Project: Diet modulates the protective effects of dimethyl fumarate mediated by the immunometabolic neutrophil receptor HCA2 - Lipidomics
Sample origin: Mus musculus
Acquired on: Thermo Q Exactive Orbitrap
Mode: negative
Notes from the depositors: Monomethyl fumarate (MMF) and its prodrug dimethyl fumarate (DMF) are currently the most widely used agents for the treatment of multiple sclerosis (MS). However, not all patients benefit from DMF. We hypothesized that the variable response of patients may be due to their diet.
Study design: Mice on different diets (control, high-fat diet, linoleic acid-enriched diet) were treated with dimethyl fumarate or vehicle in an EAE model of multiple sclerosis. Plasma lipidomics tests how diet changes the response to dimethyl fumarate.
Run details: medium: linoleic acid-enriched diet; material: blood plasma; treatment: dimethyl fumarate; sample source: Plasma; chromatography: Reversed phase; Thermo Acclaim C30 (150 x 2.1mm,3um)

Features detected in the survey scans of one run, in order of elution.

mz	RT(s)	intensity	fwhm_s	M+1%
1852.041	466	8.4e4	16	-
768.543	470	8.3e5	22	42
808.550	470	8.0e5	16	49
795.559	470	4.1e5	12	-
583.494	470	3.5e5	16	-
1799.056	470	3.5e5	13	87
831.547	470	2.9e5	13	-
1384.793	470	2.7e5	10	89
1867.042	470	1.9e5	13	90
1935.023	470	1.0e5	19	140
703.540	473	1.0e6	13	35
1663.080	473	7.4e5	13	112
1613.062	473	6.9e5	13	96
1740.028	473	6.0e5	12	52
1731.066	473	4.8e5	13	104
1129.469	473	4.7e5	13	-
762.533	473	4.4e5	12	-
1681.047	473	4.2e5	13	110
818.556	473	2.9e5	13	-
618.478	473	2.8e5	19	-
1808.019	473	2.7e5	12	53
1749.040	473	2.7e5	13	115
2545.583	473	2.5e5	9	-
771.518	473	2.3e5	16	-
1197.456	473	2.2e5	13	-
759.567	473	2.1e5	15	45
942.498	473	1.8e5	12	-
939.522	473	1.8e5	22	-
858.590	473	1.7e5	16	-
1007.511	473	1.5e5	19	-
1819.030	473	1.3e5	22	-
2679.544	473	1.1e5	19	-
2599.560	473	9.8e4	22	-
2606.585	473	7.1e4	18	-
1707.063	476	6.9e5	12	113
1742.058	476	5.6e5	12	96
1109.695	476	5.1e5	12	61
1775.048	476	4.9e5	12	84
1063.691	476	4.4e5	12	66
1764.036	476	3.3e5	9	110
1843.035	476	2.5e5	15	-
2489.606	476	1.9e5	16	-
2521.590	476	1.8e5	18	96
1833.022	476	1.6e5	15	-
1845.039	476	1.6e5	15	-
782.534	476	1.5e5	22	-
1911.025	476	1.5e5	12	113
983.462	476	1.4e5	15	-
2614.568	476	1.3e5	18	-
2524.610	476	1.3e5	12	-
2547.589	476	1.3e5	12	108
2557.591	476	1.2e5	12	-
2625.578	476	1.2e5	12	-
2681.560	476	1.1e5	22	-
2550.617	476	1.1e5	22	-
2734.569	476	8.9e4	26	-
378.153	476	8.6e4	26	-
2005.021	476	8.1e4	15	103
1665.092	479	8.4e5	15	88
1608.119	479	5.9e5	12	104
887.618	479	5.6e5	10	-
693.472	479	4.2e5	12	-
1676.107	479	4.0e5	18	106
1632.118	479	3.6e5	15	-
717.520	479	3.4e5	10	-
1768.083	479	3.1e5	12	111
1582.098	479	2.9e5	31	-
1869.050	479	2.2e5	22	83
712.494	479	2.2e5	12	-
1791.057	479	1.9e5	15	-
817.533	479	1.5e5	18	-
841.579	479	1.5e5	19	-
2572.604	479	1.2e5	19	-
941.492	479	1.1e5	12	-
908.564	479	1.1e5	16	-
976.551	479	9.9e4	16	-
2658.567	479	8.3e4	22	-
1019.510	482	9.7e5	15	47
1030.524	482	6.8e5	25	50
684.543	482	6.4e5	13	-
762.506	482	6.2e5	13	38
1087.497	482	5.3e5	19	59
708.519	482	3.1e5	19	38
1616.077	482	2.5e5	22	-
1155.486	482	2.4e5	16	52
752.523	482	2.2e5	16	35
1689.099	482	2.1e5	12	-
880.533	482	2.0e5	16	-
1813.083	482	1.5e5	32	-
1937.037	482	1.5e5	18	98
1752.050	482	1.4e5	18	-
1825.071	482	1.4e5	9	-
1757.082	482	1.4e5	9	-
1684.058	482	1.3e5	19	-
1881.069	482	1.1e5	19	-
1836.080	482	8.0e4	44	-
730.549	485	6.0e5	13	45
969.494	485	5.2e5	13	50
782.499	485	5.2e5	13	-
968.563	485	4.3e5	20	68
1037.481	485	3.4e5	10	-
1098.510	485	3.4e5	25	62
1036.552	485	2.7e5	16	41
806.600	485	2.6e5	19	-
1166.499	485	2.0e5	25	56
719.488	485	1.6e5	20	66
1223.472	485	1.4e5	13	-
1234.484	485	1.4e5	14	-
509.457	485	8.1e4	19	-
1012.552	488	3.3e5	19	66
1080.539	488	1.9e5	16	-
1104.541	488	1.4e5	16	-
765.580	488	7.5e4	13	-
1474.843	492	7.8e5	13	73
808.515	492	5.7e5	16	-
861.543	492	4.4e5	13	-
906.548	492	1.7e5	13	-
778.541	492	1.4e5	13	-
1148.528	492	1.2e5	13	-
734.532	492	1.1e5	13	-
830.496	492	1.1e5	16	-
974.536	492	9.3e4	13	-
728.525	495	5.7e5	16	52
1005.512	495	3.3e5	10	-
1650.097	495	2.1e5	41	-
1786.070	495	1.1e5	44	-
1208.471	495	1.1e5	10	-
1694.065	495	9.9e4	16	-
1221.782	498	8.9e5	12	88
871.591	498	1.8e5	26	-
438.098	498	1.3e5	23	-
1794.103	502	4.7e5	23	49
1674.096	502	4.6e5	15	72
810.566	502	3.2e5	20	-
1700.109	502	2.2e5	65	104
1594.104	502	2.2e5	13	-
1742.083	502	2.0e5	20	-
882.548	502	1.3e5	12	-
688.493	504	9.2e5	13	40
2461.663	504	8.6e5	13	133
1503.111	504	8.4e5	13	94
2426.663	504	7.4e5	13	154
1689.101	504	7.2e5	20	127
1632.120	504	6.9e5	23	117
2323.674	504	6.8e5	13	169
894.587	504	6.6e5	17	73
840.533	504	6.2e5	20	57
791.590	504	5.9e5	13	-
1792.094	504	5.8e5	20	-
2465.684	504	5.2e5	9	-
2336.682	504	4.2e5	13	-
867.548	504	3.6e5	20	-
2494.646	504	3.2e5	13	-
1571.105	504	3.0e5	20	80
791.484	504	2.9e5	13	-
1636.130	504	2.7e5	13	-
1544.098	504	2.5e5	19	-
2403.673	504	2.0e5	26	-
1597.113	504	2.0e5	36	-
850.493	508	1.1e6	13	-
2384.689	508	5.2e5	13	161
737.539	508	4.5e5	13	-
1531.129	508	3.8e5	37	-
738.540	508	3.6e5	13	-
1758.090	508	2.6e5	17	-
764.553	508	1.8e5	20	-
558.460	508	1.1e5	33	-
795.561	508	1.1e5	23	-
1750.120	511	6.3e5	17	94
1647.127	511	5.5e5	17	-
1586.105	511	4.6e5	17	95
2453.671	511	4.1e5	13	-
2387.690	511	3.9e5	17	78
1665.096	511	2.6e5	20	133
866.547	511	1.7e5	23	-
1708.154	515	6.4e5	13	79
890.592	515	5.7e5	17	59
818.517	515	5.7e5	13	-
820.613	515	2.5e5	20	-
1602.079	515	2.3e5	14	-
1582.093	518	1.0e6	10	92
909.551	518	8.2e5	14	-
1480.114	518	6.6e5	14	-
902.592	522	7.2e5	28	59
666.510	522	1.2e5	12	-
2290.649	525	1.0e6	16	-
1633.117	525	9.3e5	16	-
790.563	525	8.4e5	10	-
1532.083	525	4.8e5	9	85
1604.089	525	4.2e5	20	-
1474.842	525	3.7e5	13	-
2315.656	525	3.0e5	20	107
1556.149	527	9.5e5	16	-
826.433	527	7.6e5	14	-
2408.647	527	7.1e5	13	71
1529.128	527	6.2e5	41	93
962.537	527	4.6e5	17	64
303.233	527	4.0e5	32	-
1744.096	527	3.8e5	20	95
2379.660	527	2.5e5	41	-
